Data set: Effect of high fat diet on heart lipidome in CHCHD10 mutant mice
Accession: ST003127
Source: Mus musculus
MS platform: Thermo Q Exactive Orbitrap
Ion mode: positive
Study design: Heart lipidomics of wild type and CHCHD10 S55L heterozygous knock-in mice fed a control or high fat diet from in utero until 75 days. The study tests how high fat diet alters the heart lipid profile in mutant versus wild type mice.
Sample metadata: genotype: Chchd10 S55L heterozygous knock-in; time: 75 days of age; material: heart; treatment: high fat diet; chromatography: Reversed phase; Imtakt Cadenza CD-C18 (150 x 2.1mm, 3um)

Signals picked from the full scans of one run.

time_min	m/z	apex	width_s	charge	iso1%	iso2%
16.52	937.6632	1.5e6	7	-	-	-
16.52	793.5568	1.3e6	8	-	-	-
16.52	690.5062	1.2e6	9	-	-	-
16.54	866.6239	1.3e6	7	-	-	-
16.56	820.5222	4.4e6	9	1	50	-
16.58	577.5177	2.3e6	10	-	-	-
16.60	851.5592	1.6e6	9	-	-	-
16.64	783.1369	6.3e5	7	-	-	-
16.67	645.5447	4.0e6	10	1	33	-
16.67	925.5150	2.3e6	14	1	62	-
16.67	869.5532	1.2e6	7	-	-	-
16.69	850.5587	3.1e6	10	-	-	-
16.69	604.5376	7.3e5	11	-	-	-
16.71	341.3046	3.7e6	11	1	15	-
16.71	988.6828	2.5e6	11	1	71	-
16.73	583.3236	2.5e6	10	-	-	-
16.73	734.5106	1.6e6	10	-	-	-
16.73	768.5891	1.4e6	7	-	-	-
16.73	706.5827	1.4e6	3	-	-	-
16.77	830.5656	5.1e6	17	1	59	-
16.77	732.6003	2.8e6	10	-	-	-
16.77	865.6416	2.0e6	9	1	65	-
16.77	911.5512	1.8e6	14	-	-	-
16.77	840.5730	1.2e6	8	-	-	-
16.77	756.5523	1.2e6	6	-	-	-
16.79	913.5796	5.3e6	8	1	51	-
16.79	741.5244	1.1e6	16	-	-	-
16.81	861.6188	1.6e6	7	-	-	-
16.83	884.6169	1.3e6	13	-	-	-
16.85	828.4908	1.1e6	5	-	-	-
16.85	754.5766	8.7e5	8	-	-	-
16.87	742.5754	1.2e6	13	-	-	-
16.90	759.1068	6.9e5	5	-	-	-
16.94	796.5259	3.9e6	9	1	46	-
16.94	762.5267	1.5e6	9	-	-	-
16.96	774.5447	3.4e6	9	-	-	-
16.96	722.5122	2.8e6	9	-	-	-
16.98	758.6814	4.4e6	11	-	-	-
17.00	580.5274	1.4e6	13	-	-	-
17.02	885.5470	2.3e6	13	-	-	-
17.02	723.5156	1.8e6	7	-	-	-
17.04	551.5032	1.8e6	9	-	-	-
17.04	835.5256	1.4e6	16	-	-	-
17.08	339.2891	6.6e5	8	-	-	-
17.10	700.2325	2.0e6	9	1	63	-
17.10	388.3417	1.0e6	16	-	-	-
17.11	784.4663	2.9e6	10	-	-	-
17.11	846.5983	2.5e6	13	1	63	-
17.13	771.5143	3.6e6	15	1	51	-
17.13	822.5412	3.4e6	12	-	-	-
17.13	834.5273	2.1e6	17	-	-	-
17.15	909.5443	1.6e6	12	-	-	-
17.15	860.5409	1.3e6	13	-	-	-
17.17	826.5599	3.7e6	13	1	61	-
17.17	842.6382	6.7e5	9	-	-	-
17.19	823.5433	1.8e6	13	-	-	-
17.19	806.6072	4.7e5	8	-	-	-
17.21	804.5489	2.2e6	13	1	48	-
17.21	727.5743	1.3e6	10	-	-	-
17.21	770.5652	6.8e5	9	-	-	-
17.23	799.5480	1.3e6	8	-	-	-
17.23	649.5178	8.8e5	7	-	-	-
17.25	856.5830	1.6e6	12	1	71	-
17.25	690.5078	1.4e6	14	1	57	-
17.25	734.5608	7.9e5	9	-	-	-
17.27	820.5470	3.0e6	10	1	47	-
17.27	724.5288	2.4e6	12	1	38	-
17.27	778.4774	1.3e6	6	-	-	-
17.27	781.6230	7.1e5	5	-	-	-
17.29	599.5031	5.0e6	10	1	43	-
17.29	814.5726	4.9e6	9	1	57	-
17.29	641.3033	9.8e5	10	-	-	-
17.31	846.5418	1.8e6	14	1	61	-
17.31	710.5132	8.2e5	9	-	-	-
17.31	841.6416	7.8e5	8	-	-	-
17.33	605.5405	2.6e6	11	-	-	-
17.33	814.6128	1.2e6	8	-	-	-
17.36	700.5715	1.7e6	8	-	-	-
17.36	804.4920	1.4e6	13	1	63	-
17.36	385.3462	8.8e5	7	-	-	-
17.38	690.5425	1.7e6	10	1	58	-
17.38	499.5212	1.1e6	8	-	-	-
17.38	745.5590	9.3e5	8	-	-	-
17.40	778.5357	2.0e6	14	1	71	-
17.40	789.6007	5.7e5	8	-	-	-
17.40	736.5296	4.4e5	9	-	-	-
17.42	749.6160	5.4e6	9	1	33	-
17.42	867.6561	1.3e6	11	1	33	-
17.42	914.5815	9.1e5	9	-	-	-
17.42	603.5098	5.4e5	18	-	-	-
17.44	930.6050	4.0e6	11	1	58	24
17.44	653.5502	3.3e6	9	1	49	-
17.44	850.5573	2.8e6	9	1	49	-
17.44	751.6007	1.0e6	9	-	-	-
17.44	823.5446	8.8e5	7	-	-	-
17.44	853.6435	8.4e5	11	-	-	-
17.44	739.5736	4.4e5	6	-	-	-
17.46	775.5928	2.9e6	13	1	44	-
17.46	767.6358	1.0e6	8	-	-	-
17.46	731.6053	9.2e5	14	-	-	-
17.48	716.5562	2.4e6	8	-	-	-
17.48	647.5595	4.0e5	7	-	-	-
17.50	911.5614	5.4e6	10	1	58	-
17.50	820.5811	1.7e6	20	-	-	-
17.50	927.5333	7.9e5	7	-	-	-
17.50	762.5806	3.3e5	13	-	-	-
17.52	909.5446	6.5e5	8	-	-	-
17.52	934.6350	5.5e5	13	-	-	-
17.54	766.6318	2.3e6	9	-	-	-
17.54	372.3190	1.4e6	30	-	-	-
17.54	804.5276	9.0e5	6	-	-	-
17.54	798.5310	8.4e5	6	-	-	-
17.56	814.5721	4.2e6	7	-	-	-
17.56	774.5900	3.1e6	13	-	-	-
17.56	792.6657	2.5e6	12	-	-	-
17.56	818.5679	1.9e6	16	1	55	-
17.56	757.6369	1.2e6	10	-	-	-
17.56	1191.7737	1.0e6	8	1	91	-
17.56	738.6222	9.1e5	8	-	-	-
17.56	742.5742	6.8e5	6	-	-	-
17.56	594.5822	6.0e5	8	-	-	-
17.57	738.5047	4.7e6	9	1	42	-
17.57	576.5711	9.1e5	10	-	-	-
17.57	554.4776	7.0e5	6	-	-	-
17.57	919.6910	6.6e5	9	-	-	-
17.57	752.6617	6.0e5	6	-	-	-
17.57	341.3048	3.1e5	8	-	-	-
17.59	918.6063	1.3e6	9	1	50	-
17.59	532.4110	1.2e6	11	-	-	-
17.59	641.5504	9.5e5	7	1	37	-
17.59	429.3727	7.2e5	11	-	-	-
17.61	692.5588	5.4e6	9	1	47	14
17.61	575.5036	4.8e6	10	1	33	-
17.61	586.4378	1.4e6	11	-	-	-
17.61	749.6187	1.1e6	7	-	-	-
17.61	864.5727	7.0e5	14	-	-	-
17.63	848.6144	1.0e6	15	-	-	-
17.63	762.5435	7.9e5	10	-	-	-
17.63	780.5872	4.1e5	16	-	-	-
17.63	817.6419	3.3e5	8	-	-	-
17.65	786.4822	3.8e6	14	1	49	18
17.65	518.4934	1.9e6	10	1	44	-
17.65	901.5799	6.2e5	8	-	-	-
17.65	339.2890	2.3e5	9	-	-	-
17.67	849.6481	4.1e6	11	1	63	20
17.67	886.6307	3.1e6	15	1	63	-
17.67	385.2734	2.9e6	11	1	27	-
17.67	749.4739	2.2e6	11	-	-	-
17.67	364.2607	1.8e6	8	-	-	-
17.67	749.4397	1.1e6	8	-	-	-
17.67	537.5074	7.6e5	5	-	-	-
17.69	860.5427	1.3e6	13	-	-	-
17.69	781.5521	1.3e6	11	-	-	-
17.69	843.6575	9.7e5	9	-	-	-
17.71	508.2823	2.9e6	11	1	36	-
17.71	526.2930	2.6e6	13	1	30	-
17.71	391.2841	8.5e5	11	-	-	-
17.73	601.5194	4.7e6	10	1	45	-
17.73	531.4075	2.2e6	25	-	-	-
17.73	804.5524	1.6e6	11	1	73	-
17.73	807.6374	1.6e6	6	-	-	-
17.73	536.5041	1.4e6	10	-	-	-
17.75	861.5447	9.4e5	10	-	-	-
17.75	805.6425	8.8e5	8	-	-	-
17.77	718.5731	4.4e6	15	1	55	14
17.77	390.2768	6.9e5	8	-	-	-
17.77	780.4923	5.1e5	8	-	-	-
17.78	633.5235	3.3e6	9	1	45	-
17.80	812.5003	2.4e6	8	1	51	-
17.80	780.6334	1.3e6	8	-	-	-
17.80	954.6089	1.1e6	6	-	-	-
17.82	875.6610	1.6e6	10	-	-	-
17.82	807.6053	1.0e6	6	-	-	-
17.84	764.5549	1.7e6	5	-	-	-
17.86	754.5398	1.4e6	3	-	-	-
17.88	591.5341	2.2e6	8	1	50	-
17.88	780.5758	1.4e6	7	-	-	-
17.88	657.5746	1.2e6	9	-	-	-
17.90	915.5984	5.5e6	11	1	77	-
17.94	858.5868	5.5e6	17	-	-	-
17.96	625.5196	2.1e6	9	-	-	-
17.98	834.4478	3.3e6	13	-	-	-
17.98	835.2390	1.8e6	13	-	-	-
18.00	800.5562	3.1e6	10	-	-	-
18.00	743.6055	8.0e5	8	-	-	-
18.01	778.5683	5.1e6	10	-	-	-
18.01	692.5243	3.0e6	9	-	-	-
18.01	746.5676	1.2e6	8	-	-	-
18.05	710.5603	4.8e6	9	-	-	-
18.05	780.5910	3.8e6	9	-	-	-
18.05	570.5477	3.2e6	9	1	32	-
18.05	577.5194	1.7e6	16	-	-	-
18.05	788.5165	1.6e6	7	-	-	-
18.05	539.1640	1.1e6	8	-	-	-
18.05	652.5367	8.1e5	6	-	-	-
18.07	733.5473	2.5e6	7	-	-	-
18.09	807.5733	1.9e6	12	-	-	-
18.09	651.5326	9.7e5	6	-	-	-
18.11	531.4076	2.1e6	10	-	-	-
18.11	833.5868	7.6e5	6	-	-	-
18.11	391.2839	7.4e5	9	-	-	-
18.13	848.6128	1.6e6	13	1	70	-
18.13	886.6290	8.4e5	7	-	-	-
18.15	508.5816	5.6e6	11	1	42	-
18.15	806.6051	5.3e6	10	1	48	-
18.15	502.2923	1.2e6	8	-	-	-
18.15	730.5388	1.1e6	13	-	-	-
18.15	782.6027	1.0e6	10	-	-	-
18.15	361.2736	9.7e5	6	-	-	-
18.15	674.5123	7.9e5	7	-	-	-
18.15	388.3418	7.6e5	6	-	-	-
18.17	762.5403	4.8e6	10	1	49	-
18.17	583.5085	3.2e6	9	-	-	-
18.17	547.3988	9.0e5	6	-	-	-
18.19	843.5840	1.5e6	7	-	-	-
18.19	610.5282	1.4e6	10	-	-	-
18.19	825.6465	1.1e6	8	-	-	-
18.21	780.5532	3.2e6	13	1	53	-
18.21	484.2820	1.5e6	9	-	-	-
18.21	718.5382	1.0e6	9	-	-	-
18.23	864.5721	2.1e6	9	-	-	-
18.24	799.5456	2.4e6	8	-	-	-
18.24	818.5672	1.4e6	6	-	-	-
18.26	865.5782	3.4e6	8	-	-	-
18.26	753.5867	3.3e6	7	-	-	-
18.26	798.5415	2.7e6	11	-	-	-
18.26	609.5234	2.2e6	11	-	-	-
18.28	605.5499	5.7e6	10	1	48	-
18.30	882.6063	4.2e6	7	1	50	-
18.30	530.5410	3.0e6	7	-	-	-
18.30	820.5812	2.3e6	22	-	-	-
18.34	512.5304	5.5e6	9	-	-	-
18.34	780.5896	3.7e6	8	-	-	-
18.34	849.5547	2.5e6	6	-	-	-
18.36	495.5265	1.5e6	9	-	-	-
18.38	809.9878	1.4e6	7	-	-	-
18.40	848.5560	3.5e6	10	-	-	-
18.44	770.5609	3.8e6	10	-	-	-
18.44	743.5414	1.9e6	6	-	-	-
18.45	858.5949	2.5e6	11	-	-	-
18.45	531.4076	1.1e6	7	-	-	-
18.47	631.5657	3.1e6	9	-	-	-
18.47	766.5728	1.5e6	11	-	-	-
18.49	770.6046	5.4e6	11	1	57	-
18.49	780.5833	2.0e6	7	-	-	-
18.49	369.3511	2.0e6	8	-	-	-
18.49	863.6343	1.8e6	9	-	-	-
18.51	806.5691	2.5e6	11	-	-	-
18.51	908.6224	2.2e6	8	-	-	-
18.53	893.6725	4.7e6	9	1	82	-
18.53	830.5078	3.2e6	10	-	-	-
18.53	383.3306	1.4e6	10	-	-	-
18.57	651.5099	3.3e6	8	-	-	-
18.61	606.5535	3.3e6	14	-	-	-
18.63	579.5354	2.4e6	10	-	-	-
18.66	798.0877	2.5e6	10	-	-	-
18.68	743.5368	2.0e6	10	-	-	-
18.76	772.5230	2.4e6	5	-	-	-
18.76	702.5449	2.1e6	6	-	-	-
18.76	1190.8861	1.8e6	8	-	-	-
18.76	793.5870	8.5e5	9	-	-	-
18.78	692.5212	5.0e6	9	1	51	-
18.78	780.5501	3.6e6	9	1	69	-
18.78	728.5560	3.6e6	9	1	41	-
18.78	832.5822	3.3e6	9	-	-	-
18.78	798.5967	2.6e6	18	-	-	-
18.78	725.5285	1.7e6	10	-	-	-
18.78	841.5788	1.5e6	8	-	-	-
18.78	756.5509	1.3e6	5	-	-	-
18.78	550.6289	1.3e6	8	-	-	-
18.78	372.3193	1.3e6	15	-	-	-
18.82	577.5197	2.3e6	8	1	48	-
18.82	631.5669	2.3e6	9	-	-	-
18.82	740.5224	1.0e6	5	-	-	-
18.84	809.6499	5.2e6	10	-	-	-
18.84	782.5675	5.2e6	9	-	-	-
18.86	806.5100	2.7e6	15	-	-	-
18.88	785.5871	1.7e6	15	-	-	-
18.88	783.6389	1.0e6	6	-	-	-
18.89	855.6571	2.7e6	10	1	70	-
18.89	341.3049	7.5e5	11	-	-	-
18.91	841.6368	1.9e6	9	-	-	-
18.91	807.5128	1.6e6	15	-	-	-
18.91	806.6038	1.3e6	7	-	-	-
18.95	1048.8245	2.5e6	7	-	-	-
18.95	821.5844	8.1e5	13	-	-	-
18.97	812.5517	5.4e6	15	1	79	-
18.97	764.5604	4.1e6	11	-	-	-
18.97	653.5504	2.5e6	11	-	-	-
18.97	708.5571	1.6e6	8	-	-	-
19.03	858.5970	3.9e6	11	1	52	-
19.03	791.6119	3.4e6	13	-	-	-
19.03	816.5499	1.6e6	7	-	-	-
19.05	772.5836	4.8e6	11	1	56	-
19.05	777.6420	4.0e6	22	1	45	-
19.05	850.5721	1.9e6	6	1	56	-
19.05	765.5625	1.8e6	9	-	-	-
19.05	669.3344	1.2e6	6	-	-	-
19.05	728.6016	1.2e6	9	-	-	-
19.05	874.5742	9.0e5	6	-	-	-
19.09	809.5870	2.3e6	9	-	-	-
19.09	766.5723	1.8e6	21	1	27	-
19.09	531.5476	8.3e5	11	-	-	-
19.10	786.5240	2.8e6	21	-	-	-
19.10	764.6168	2.0e6	8	1	52	-
19.10	728.5586	7.9e5	6	-	-	-
19.12	759.5738	2.1e6	11	-	-	-
19.12	840.5729	1.3e6	11	-	-	-
19.12	825.6594	4.6e5	7	-	-	-
19.12	388.3420	4.2e5	8	-	-	-
19.14	829.6782	5.5e6	11	1	55	-
19.14	797.6546	4.8e6	10	1	57	18
19.14	845.6746	4.4e6	10	1	51	-
19.14	782.5113	2.3e6	14	1	64	-
19.14	786.5398	1.7e6	14	-	-	-
19.14	790.5626	1.3e6	13	-	-	-
19.14	832.6596	1.2e6	10	-	-	-
19.14	709.5600	5.3e5	16	-	-	-
19.20	385.2734	1.9e6	9	1	17	-
19.20	831.6559	1.7e6	9	-	-	-
19.20	547.4720	1.3e6	13	-	-	-
19.22	755.5669	3.3e6	11	-	-	-
19.22	526.2928	1.9e6	9	-	-	-
19.22	508.2821	1.9e6	9	-	-	-
19.22	714.5432	1.5e6	8	1	55	-
19.22	502.4985	9.6e5	6	-	-	-
19.22	842.5880	9.6e5	13	-	-	-
19.22	512.3128	4.0e5	7	-	-	-
19.24	635.5392	4.8e6	10	1	49	-
19.24	1004.7950	3.2e6	9	1	72	31
19.24	877.6769	2.9e6	10	1	58	-
19.24	815.5159	1.6e6	9	-	-	-
19.24	392.2921	1.2e6	8	-	-	-
19.24	522.5973	7.2e5	9	-	-	-
19.24	767.5766	6.8e5	11	-	-	-
19.24	540.5252	6.2e5	9	-	-	-
19.26	372.3188	1.2e6	6	-	-	-
19.26	611.5394	1.2e6	9	-	-	-
19.26	775.6329	8.7e5	9	-	-	-
19.26	868.6041	8.0e5	7	-	-	-
19.26	742.5736	7.2e5	7	-	-	-
19.26	389.3050	3.4e5	5	-	-	-
19.28	888.6472	2.2e6	12	1	84	-
19.30	774.5434	2.6e6	14	1	50	-
19.30	814.5141	2.1e6	13	-	-	-
19.30	550.6277	8.7e5	5	-	-	-
19.32	808.6212	1.6e6	13	-	-	-
19.32	610.5305	1.3e6	15	-	-	-
19.32	574.4914	7.6e5	7	-	-	-
19.33	839.5678	2.6e6	10	-	-	-
19.33	832.5833	1.3e6	20	-	-	-
19.33	748.5829	7.1e5	9	-	-	-
19.35	876.5867	2.9e6	9	1	68	-
19.35	586.5196	9.8e5	12	-	-	-
19.35	824.5563	7.6e5	13	-	-	-
19.37	614.4823	2.9e5	9	-	-	-
19.39	820.5841	5.5e6	10	1	72	-
19.39	337.2732	2.1e6	20	-	-	-
19.39	843.6475	1.0e6	6	-	-	-
19.39	632.5241	6.5e5	10	-	-	-
19.39	311.2576	3.0e5	16	-	-	-
19.39	536.1644	3.0e5	10	-	-	-
19.41	766.6110	5.2e6	10	1	53	17
19.41	609.5278	4.6e6	16	-	-	-
19.41	804.6261	2.9e6	12	1	42	-
19.41	895.6913	2.4e6	9	1	74	-
19.41	795.6493	2.0e6	8	1	39	-
19.41	573.4879	1.8e6	15	-	-	-
19.41	690.5778	1.4e6	9	-	-	-
19.41	591.4984	1.1e6	14	-	-	-
19.41	882.6737	1.1e6	9	-	-	-
19.41	550.6283	1.0e6	7	-	-	-
19.41	812.6939	9.8e5	8	-	-	-
19.41	708.5565	9.5e5	10	-	-	-
19.41	848.6499	9.4e5	7	-	-	-
19.41	833.5866	7.7e5	12	-	-	-
19.43	764.5603	2.7e6	5	-	-	-
19.43	812.5376	9.8e5	13	-	-	-
19.43	881.6749	7.1e5	10	-	-	-
19.45	832.5231	3.4e6	12	1	59	-
19.45	629.5499	2.7e6	9	1	51	-
19.45	914.6587	5.4e5	5	-	-	-
19.45	805.5958	4.8e5	9	-	-	-
19.47	846.6350	8.8e5	6	-	-	-
19.47	605.5497	7.4e5	5	-	-	-
19.47	613.4805	6.3e5	15	-	-	-
19.47	742.6117	6.2e5	7	-	-	-
19.47	613.5558	6.1e5	7	-	-	-
19.47	742.5751	5.3e5	8	-	-	-
19.47	513.5366	4.7e5	7	-	-	-
19.47	848.6160	4.4e5	9	-	-	-
19.49	531.4076	2.1e6	29	1	47	-
19.49	808.5237	8.3e5	8	-	-	-
19.49	749.5324	5.5e5	8	-	-	-
19.49	551.6314	4.4e5	5	-	-	-
19.51	732.5535	3.5e6	9	1	65	-
19.51	524.5769	1.8e6	10	1	45	-
19.51	814.5383	6.5e5	7	-	-	-
19.53	716.5955	2.2e6	8	1	42	-
19.53	639.4959	1.5e6	6	-	-	-
